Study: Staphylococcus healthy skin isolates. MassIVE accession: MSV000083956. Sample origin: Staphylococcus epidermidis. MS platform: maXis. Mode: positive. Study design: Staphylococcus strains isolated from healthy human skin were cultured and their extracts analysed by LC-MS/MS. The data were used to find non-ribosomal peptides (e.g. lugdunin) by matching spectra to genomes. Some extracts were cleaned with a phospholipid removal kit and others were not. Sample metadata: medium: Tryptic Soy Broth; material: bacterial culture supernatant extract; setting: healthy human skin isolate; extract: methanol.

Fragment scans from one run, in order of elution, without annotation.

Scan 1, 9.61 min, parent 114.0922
mz,intensity
114.0886,100
114.1861,5

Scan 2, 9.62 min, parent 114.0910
mz,intensity
114.0676,18
114.0916,100
114.3073,3

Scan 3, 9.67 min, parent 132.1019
mz,intensity
86.0961,89
121.9412,15
121.9661,100
132.0993,93

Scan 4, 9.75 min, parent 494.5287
mz,intensity
123.0827,17
160.9795,14
217.1120,15
249.1434,12
256.2704,12
270.3162,9
312.2773,9
423.2950,8
492.2835,10
494.5264,100

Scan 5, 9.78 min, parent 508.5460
mz,intensity
154.0833,3
189.0473,3
254.2436,10
256.2316,2
256.2632,9
257.2789,3
265.2032,3
271.2623,3
310.3147,3
508.5410,100

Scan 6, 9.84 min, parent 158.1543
mz,intensity
158.0319,11
158.1503,100

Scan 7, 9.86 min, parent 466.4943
mz,intensity
132.1060,4
171.0414,5
195.1187,5
222.0668,3
223.0509,4
235.7361,5
242.2528,7
269.2810,4
451.4533,4
466.4989,100

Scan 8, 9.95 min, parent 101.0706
mz,intensity
100.0865,20
101.0122,16
101.0703,100
101.1108,25

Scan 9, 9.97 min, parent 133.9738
mz,intensity
82.9321,10
91.9012,11
105.9301,9
116.0309,9
116.9619,9
118.9663,9
119.9684,9
120.9729,10
123.9634,100
131.9767,15
